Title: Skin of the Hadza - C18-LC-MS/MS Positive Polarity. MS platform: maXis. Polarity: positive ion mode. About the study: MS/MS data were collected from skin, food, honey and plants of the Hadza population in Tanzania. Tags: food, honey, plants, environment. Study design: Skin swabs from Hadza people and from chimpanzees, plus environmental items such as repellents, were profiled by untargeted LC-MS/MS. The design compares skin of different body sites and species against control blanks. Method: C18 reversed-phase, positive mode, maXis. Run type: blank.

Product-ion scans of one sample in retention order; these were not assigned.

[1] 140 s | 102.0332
79.0170 100
84.9615 14
85.0128 9
86.0277 12
88.0229 86
89.0055 5
91.0277 9
96.0246 7
97.0277 40
97.8569 12
102.0327 15

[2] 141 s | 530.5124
113.0919 44
182.9150 43
224.0775 46
296.7965 39
302.9696 40
360.1746 50
369.1534 36
398.8867 48
416.3832 34
435.3579 49
447.9887 59
458.8603 34
510.5131 37
519.0069 100

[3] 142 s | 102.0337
78.9065 19
79.0169 41
79.1115 19
80.0113 18
81.0150 18
82.0599 13
84.9706 17
88.0227 100
88.1111 10
95.9097 5
97.0283 62
99.0207 21
100.0333 18

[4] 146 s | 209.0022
84.9577 44
97.9925 41
125.9818 43
149.9717 90
157.9917 39
162.0104 68
166.9544 64
167.9776 46
169.9918 74
180.9972 45
185.9868 100
186.9894 41
187.1281 47
196.9747 45

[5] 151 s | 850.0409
83.0209 57
245.9401 39
295.9340 48
327.8796 48
563.9815 50
583.9273 40
650.8198 40
668.7393 47
751.7859 51
807.6035 58
808.0059 100
808.0781 44
809.0004 50
850.0501 76

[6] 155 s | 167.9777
84.9613 29
86.9613 28
110.0549 27
116.9617 26
125.9884 35
143.9969 91
144.0203 29
144.9602 27
145.9835 28
148.0567 31
149.9633 52
156.9910 39
162.0048 27
167.9750 100

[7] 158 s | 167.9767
84.9620 20
105.9739 16
108.0401 16
110.0047 18
117.9679 18
125.0927 20
125.9857 16
126.9636 25
139.9841 21
143.9976 23
144.9642 21
151.0948 18
155.9811 17
167.9790 100

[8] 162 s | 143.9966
84.9603 53
85.0583 32
85.1170 25
99.0421 29
101.9540 47
104.0080 75
121.9615 37
122.0187 34
125.9859 100
133.9798 43
134.0097 42

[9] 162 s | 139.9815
79.9499 38
82.0209 30
95.0855 30
113.0365 44
116.9660 44
120.9689 22
121.0957 12
121.9835 24
125.0415 3
126.9653 28
131.9760 34
139.9817 100

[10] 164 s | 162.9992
78.0768 17
97.9906 15
111.0062 19
116.9690 14
120.9759 19
121.9707 24
127.9849 15
138.9869 18
139.9553 15
139.9832 100
140.0470 5
140.9774 14
143.9967 18
162.9995 17

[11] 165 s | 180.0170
97.0638 39
97.9926 38
100.0283 64
119.0830 25
119.9590 42
138.9926 59
139.9835 40
157.9910 100
158.9956 50
161.0302 46
163.0016 44
164.1102 42
167.9761 54
169.9780 48

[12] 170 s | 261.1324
97.9946 17
109.0273 21
143.9979 16
144.9887 22
160.9837 14
162.0107 18
178.9997 17
181.0190 17
197.0085 20
201.9571 21
221.0079 17
243.0770 18
259.1172 18
261.1327 100

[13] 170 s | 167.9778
84.9605 37
116.9631 31
121.0438 36
121.0985 32
126.9659 39
133.0569 45
139.9778 83
140.9852 41
143.9931 48
144.9599 94
146.0007 34
146.0920 35
151.0990 43
167.9739 100

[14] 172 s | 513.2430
150.9401 23
172.0978 26
226.9647 20
267.1504 21
268.1155 100
269.1219 21
281.2131 24
309.7238 22
312.8774 25
333.0225 20
392.9842 26
417.0528 20
447.0885 22
494.9469 21

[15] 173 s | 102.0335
79.0175 36
82.0184 28
84.9566 28
87.9021 31
88.0223 100
88.0420 13
89.9023 15
95.0372 25
96.1121 23
97.0295 100
99.9307 7
100.0373 37

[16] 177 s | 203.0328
122.9520 36
130.9632 39
136.9887 33
142.9750 49
143.9971 100
144.1494 34
144.9988 39
148.1029 47
162.0083 94
164.0006 40
177.9822 34
179.0030 49
180.0278 39
184.9805 34

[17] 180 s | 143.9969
84.9571 100
104.0086 32
122.0225 36
125.9864 57
141.0535 20

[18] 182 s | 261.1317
85.0623 16
128.9426 19
134.0700 15
162.0055 14
177.9583 13
203.0371 14
211.9979 25
221.0436 19
221.9486 17
231.0836 16
233.0523 20
238.9377 25
243.2317 16
261.1307 100

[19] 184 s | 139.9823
82.0245 39
122.0650 47
126.9566 31
137.0141 25
139.9842 100

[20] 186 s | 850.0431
241.0747 54
402.9180 44
442.7886 41
451.9537 48
553.4377 52
556.0741 48
560.5981 45
613.2301 54
621.1526 43
655.9710 41
693.9786 40
789.1696 40
807.9969 100
850.0491 48

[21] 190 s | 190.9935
120.9712 31
121.9770 34
125.9839 37
126.9834 27
139.9799 46
144.9643 26
149.9543 39
153.0501 27
166.9780 28
167.9779 100
168.9849 29
169.9776 38
177.0414 29
185.9765 34

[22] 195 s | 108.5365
87.0051 100
89.0149 58
96.0110 55
97.9277 48
98.0163 85

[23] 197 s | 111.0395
88.0275 55
96.0091 65
97.0282 63
99.0116 100
111.0411 53

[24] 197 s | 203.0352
84.9579 44
116.0063 54
116.0522 66
159.0509 64
162.0089 100
162.0614 48
162.9942 52
171.0567 64
180.0627 45
185.1674 53
186.0585 66
192.0010 80
197.0114 62
199.0651 51

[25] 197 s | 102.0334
79.0173 83
82.0222 5
87.9956 21
88.0232 100
91.0088 19
93.0381 25
96.9837 6
97.0285 40
97.9317 9

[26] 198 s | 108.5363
87.0053 52
87.0471 22
87.9472 12
88.0218 35
90.9444 4
97.0281 100
97.9948 57
98.9867 51

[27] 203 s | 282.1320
97.9925 70
101.0602 84
162.9710 75
172.0042 66
172.9259 93
186.1160 99
193.8980 69
221.0283 90
243.0736 68
250.0665 72
263.2488 76
266.2768 100
269.9032 73
272.0633 80

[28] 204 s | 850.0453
173.0984 45
319.9500 58
340.9308 50
364.9972 44
431.9334 40
471.0086 59
478.9422 40
521.1962 43
747.0934 42
808.0015 100
808.0630 47
808.8177 54
808.9874 44
850.0552 52

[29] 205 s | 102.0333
79.0168 63
79.0690 14
84.9576 15
88.0223 100
88.0976 19
89.0261 13
95.0296 14
95.9855 24
97.0275 61
97.0951 6
100.0322 17

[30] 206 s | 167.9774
84.9559 28
108.9399 26
110.0092 24
116.9662 47
125.9867 46
127.9826 22
143.9992 22
144.9585 40
148.0569 35
149.9534 26
149.9681 22
150.0936 33
162.0029 51
167.9798 100

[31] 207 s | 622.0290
159.0156 26
275.9071 25
290.0024 42
341.2432 26
349.9658 33
362.9151 30
390.3164 25
424.4708 26
470.1679 26
521.9639 25
531.9955 26
540.0048 27
604.9834 26
622.0318 100

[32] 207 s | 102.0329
79.0159 56
84.9585 22
88.0234 100
97.0274 26
98.0516 42
100.0362 31

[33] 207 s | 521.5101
278.9836 70
323.9135 51
335.1555 57
386.4609 64
396.7451 74
488.0399 53
493.2894 54
494.8759 59
498.4943 100
507.4997 74
508.0092 51
509.5160 59
509.9873 53
518.9975 56

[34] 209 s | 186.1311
84.9570 17
99.0634 23
116.0046 17
126.0544 13
127.0938 23
140.9777 13
143.9940 13
145.1051 14
162.0099 14
163.1160 100
164.1200 28
169.0881 35
181.1264 40
186.1310 61

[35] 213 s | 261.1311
86.0571 20
160.9845 28
162.0110 27
163.0114 20
177.0189 24
180.0141 32
186.1107 27
202.0207 19
218.0381 20
219.0580 14
221.9483 24
222.0075 20
238.0412 18
261.1335 100

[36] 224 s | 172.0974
84.9577 69
87.0579 60
109.9549 33
113.9603 50
113.9879 22
114.0943 71
130.0148 56
131.9284 45
135.9226 50
149.9435 54
150.0146 30
152.9569 41
166.9596 41
172.0954 100

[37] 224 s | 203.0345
84.9603 49
139.0323 52
139.9858 41
144.0003 100
144.9932 36
160.9897 36
161.9674 39
163.0040 29
174.8922 31
175.1094 30
178.1572 50
178.9987 74
180.0186 53
200.0954 37

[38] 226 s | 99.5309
75.0240 41
77.9961 38
79.0153 74
86.0185 59
87.0005 49
88.0222 100
95.9642 16
97.0274 88
97.9907 49

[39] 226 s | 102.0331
79.0180 50
84.9615 13
88.0215 100
91.1283 8
96.9973 16
97.0291 51
97.1285 5
97.9966 10
99.0267 12
100.0323 9

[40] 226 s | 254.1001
172.0988 79
173.1045 39
175.0450 43
176.0328 49
194.1335 32
197.0810 29
200.9178 30
207.9733 47
213.0135 93
222.1265 30
228.0714 45
232.0519 39
239.1508 52
254.0975 100

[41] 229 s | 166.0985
84.9613 24
102.9787 35
105.9700 16
124.0876 35
125.9869 100
126.9543 33
139.8775 23
142.9819 18
143.9972 48
144.9707 33
149.9643 33
162.0047 30
163.0648 30
166.0993 67

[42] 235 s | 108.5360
74.9980 53
80.0069 61
87.0021 41
96.0068 43
97.0276 100
97.9884 37
106.0334 43

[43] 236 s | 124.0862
82.0237 27
91.0274 29
92.0222 25
97.0264 38
104.0081 34
108.9605 37
113.0197 28
124.0867 100

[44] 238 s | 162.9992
80.9468 18
100.9728 36
101.0307 48
119.0463 48
120.9055 37
139.9817 38
140.9846 36
143.9990 45
144.0464 19
149.0654 100
151.0618 59
160.0697 46
160.9969 28
161.0802 65

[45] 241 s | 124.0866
88.0231 23
88.9883 24
91.0197 10
100.0284 21
104.0363 27
107.0573 22
113.0364 9
124.0866 100

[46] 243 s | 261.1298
98.9847 16
144.0012 15
162.0075 15
163.0035 19
175.1100 18
197.0048 23
199.2548 14
200.0414 17
200.0976 21
221.0483 19
228.0133 18
237.9452 14
237.9851 20
261.1316 100

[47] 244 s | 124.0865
97.0262 28
100.0318 31
100.0995 9
105.9329 16
109.0288 22
114.9767 14
124.0879 100

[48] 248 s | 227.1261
97.0657 15
111.0815 19
114.0934 37
118.9592 23
143.9607 15
149.9668 17
153.0011 20
158.0766 23
162.0105 16
180.0195 17
202.9799 18
222.9981 18
223.9403 14
227.1267 100

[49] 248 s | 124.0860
79.0159 24
82.0226 48
88.9547 17
91.0313 35
93.0379 6
100.0304 31
101.0309 30
103.0352 37
109.0291 31
109.0851 23
113.0182 20
113.0346 13
124.0873 100

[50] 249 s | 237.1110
97.9907 30
115.0154 41
115.9555 32
123.0775 34
124.0898 33
133.0864 41
139.0158 31
146.0917 36
178.9966 35
209.0667 30
218.0646 30
219.1770 100
220.1780 39
237.1088 79

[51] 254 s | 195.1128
82.9500 15
83.0206 14
97.9863 13
102.9663 18
130.9979 13
136.0744 100
137.0744 14
154.0801 14
159.9692 15
171.9776 14
172.9750 12
176.0558 13
177.0957 14
179.0335 13

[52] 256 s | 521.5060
136.0729 41
206.9045 35
237.1488 37
386.9760 39
403.9603 38
432.0194 35
433.0614 37
442.1696 53
451.4994 43
466.3978 38
480.3128 41
498.4923 100
502.8632 46
507.4972 78

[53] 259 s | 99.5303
77.9957 77
81.5193 80
81.6099 6
84.2442 38
87.0038 62
88.0231 78
88.4470 13
88.5649 100
95.4211 6
97.5243 53
99.5294 69

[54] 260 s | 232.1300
88.1220 78
144.9808 52
149.0790 59
159.0751 51
162.0150 73
172.1003 100
173.0978 41
214.1212 56
216.9322 41
221.1340 59
222.0929 64
223.0807 41
226.0062 46
229.1194 49

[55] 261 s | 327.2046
103.0490 10
115.0428 7
136.0730 31
154.9175 6
213.1305 8
213.9352 7
214.0865 6
214.1214 100
215.1225 19
232.1373 17
233.0574 10
241.1299 8
286.2823 10
312.0502 7

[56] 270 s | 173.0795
87.0485 24
88.0102 16
113.0938 20
114.0906 100
114.1138 23
131.9283 9
131.9991 18
146.0796 17
155.1035 19
160.0827 25
163.8782 12
167.9526 15
173.0772 46

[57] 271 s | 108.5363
96.0059 77
97.0226 90
98.9909 100
99.0072 41
99.1373 18
106.0335 59

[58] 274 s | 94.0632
82.5392 57
83.0370 100
91.5022 37
94.0628 74

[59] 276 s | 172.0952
87.0447 50
95.0836 66
114.0915 83
130.0101 79
130.9890 44
131.9296 67
132.0012 68
143.9963 14
149.9398 36
150.0104 71
154.9672 41
156.1004 60
160.0171 57
172.0983 100

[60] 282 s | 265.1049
119.0892 20
120.1024 2
123.8550 2
136.0731 19
144.9906 24
160.1152 16
174.0804 15
208.1189 19
222.0044 19
238.0100 4
247.2382 19
258.2880 28
263.1676 5
265.1040 100

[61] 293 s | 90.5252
88.0221 100

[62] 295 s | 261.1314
161.9471 14
161.9850 21
162.0128 17
177.0231 21
181.0507 16
186.1122 13
203.1074 15
204.0321 13
221.1611 17
222.0105 16
240.0143 16
242.1319 15
243.0981 15
261.1337 100

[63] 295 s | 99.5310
80.9059 9
87.0023 14
88.0220 9
90.9461 23
97.0276 100

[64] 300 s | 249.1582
87.0432 35
136.0735 100
137.0765 34
142.0636 33
149.0608 35
150.1180 27
154.0870 38
166.0978 24
185.9553 33
190.0772 33
191.0241 28
207.0196 22
219.9451 22
229.0813 24

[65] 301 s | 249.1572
123.1239 26
136.0750 100
137.0753 33
137.1306 15
144.9860 18
154.0802 18
171.1369 20
172.1006 21
207.1280 8
208.9720 19
217.0822 19
219.1758 17
230.0208 21
238.9775 17

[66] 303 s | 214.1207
88.0101 47
97.1008 39
125.9861 100
126.9788 43
151.9747 49
155.1578 65
158.0864 28
162.0101 45
177.0096 67
178.9964 53
192.0802 43
194.9899 56
211.0779 57
214.1231 94

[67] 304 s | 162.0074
84.9577 100
97.9905 60
109.1039 37
125.9840 35
137.9841 47
139.9834 63
141.9592 46
144.0086 97
147.0377 66
149.0479 58
160.0835 73
162.0105 62

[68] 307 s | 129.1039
97.9966 100

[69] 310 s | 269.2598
83.0898 27
125.0821 26
172.0957 30
186.1116 24
205.1160 23
221.0493 25
228.9641 25
234.8467 36
235.1729 30
242.0242 21
245.1084 28
248.1088 29
265.0457 21
269.2599 100

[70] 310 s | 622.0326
226.9379 33
246.9202 46
286.0651 32
291.9597 33
312.1887 39
319.1830 48
320.1854 33
353.1796 53
395.9500 39
468.0068 45
503.0881 42
519.0343 36
612.8484 34
622.0316 100

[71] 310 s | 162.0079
80.9435 54
85.9725 60
116.9706 53
138.0380 77
139.0537 49
143.9981 100
144.9886 52
145.0150 60
147.0476 68
160.0403 79
162.0056 16

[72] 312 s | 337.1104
119.9571 43
149.0048 37
180.8241 31
194.0731 34
242.0928 41
258.9800 58
279.2635 33
288.2050 41
295.0598 36
295.1076 39
312.9170 36
317.1834 79
331.2082 38
337.1140 100

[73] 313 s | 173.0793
81.9808 48
114.0924 100
122.9698 33
131.9287 26
142.0117 43
143.9946 45
144.9888 41
147.0356 40
149.9550 28
150.0172 35
155.1436 31
157.1087 46
160.0580 36
173.0800 80

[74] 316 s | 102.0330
79.0160 85
80.9489 5
81.0205 9
88.0218 100
88.0664 4
89.0393 5
91.0277 22
97.0285 20
100.0324 20

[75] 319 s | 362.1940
147.0716 47
154.1594 31
158.9304 36
186.9408 37
188.9851 38
249.1108 100
250.1830 35
277.1437 42
278.0945 49
282.9294 32
305.1919 49
319.0620 34
319.1117 43
323.0411 34

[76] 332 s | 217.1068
83.0193 19
83.0864 49
97.9909 31
145.1231 25
148.8617 35
155.0720 34
170.9790 34
175.1086 49
175.9515 33
176.1150 62
176.9445 29
200.1243 38
206.9486 40
217.1093 100

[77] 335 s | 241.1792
97.9947 22
110.0699 13
153.1294 17
172.9602 12
172.9863 12
173.0936 22
175.0346 15
181.1288 12
182.9932 13
183.0658 14
190.0473 20
198.2244 18
225.1326 19
241.1775 100

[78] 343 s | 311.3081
87.0397 35
143.0754 23
151.1043 24
157.1265 21
179.1439 23
185.0786 23
193.0084 21
247.0804 24
254.1018 22
264.9236 30
270.1560 23
293.2223 25
309.2948 21
311.3081 100

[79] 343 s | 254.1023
87.0453 25
153.0880 22
157.0268 14
161.0661 20
165.0903 18
172.0999 100
173.1385 19
194.0372 24
194.1065 16
203.1878 22
213.1177 21
235.1797 15
239.1501 29
254.0999 61

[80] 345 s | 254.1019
97.0994 33
124.0395 43
172.0989 100
174.9561 32
176.1125 32
212.0103 32
214.1211 32
215.1016 32
221.0735 59
228.7391 34
230.0459 33
231.9920 36
232.7497 38
239.1507 36

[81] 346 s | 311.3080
101.0652 26
111.0798 34
114.0922 31
150.1061 24
172.9708 30
219.1677 31
230.9844 29
234.0920 32
253.1357 29
263.2011 32
293.3000 24
299.3646 24
309.2899 27
311.3067 100

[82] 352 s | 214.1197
144.0091 100
167.0193 43
172.9460 98
173.9450 51
174.9849 36
183.9792 86
186.0968 55
190.0037 55
212.1434 47
214.1235 64

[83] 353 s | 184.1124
92.0495 12
101.9487 12
124.0373 20
124.0904 19
127.0939 18
138.9954 13
141.9669 12
143.9989 32
145.0417 14
161.9695 14
162.0100 18
179.9137 16
181.1131 20
184.1132 100

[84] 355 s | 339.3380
141.0233 18
152.9724 28
194.8912 20
209.1828 18
221.1120 22
222.9993 27
224.0694 26
248.1879 19
271.0782 25
278.3044 19
294.2410 22
312.2529 31
317.1695 21
339.3389 100

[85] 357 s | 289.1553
85.0644 53
162.9970 32
163.0935 39
212.9783 37
219.1680 54
220.9317 51
226.8905 38
242.9474 38
246.9834 47
250.1838 38
269.2025 36
271.2058 36
283.9881 40
289.1587 100

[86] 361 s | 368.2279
124.1301 38
132.0795 21
199.0485 27
224.1017 23
232.0583 24
245.2301 25
254.0990 22
278.2906 23
304.9563 23
327.2022 85
328.2015 21
345.2163 100
347.2127 23
350.2946 26

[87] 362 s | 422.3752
109.1208 8
173.1276 8
197.1957 9
236.2047 9
251.2349 9
268.0062 8
331.3055 8
348.3279 13
350.3380 13
351.3701 8
376.3225 25
377.3229 16
393.3461 14
422.3784 100

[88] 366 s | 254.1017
97.0681 86
135.1200 62
159.0337 79
172.0990 100
172.1274 50
184.0278 51
189.0048 41
195.9945 58
212.0160 42
213.0014 43
236.1745 77
237.2206 47
239.1507 58
254.1005 57

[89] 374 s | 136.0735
117.9597 9
120.9497 15
129.1730 2
131.9743 15
133.0568 21
136.0744 100

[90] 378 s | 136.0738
102.7529 3
103.9110 3
116.5344 39
136.0741 100

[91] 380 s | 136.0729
95.0895 15
116.9703 22
117.8968 2
136.0732 100
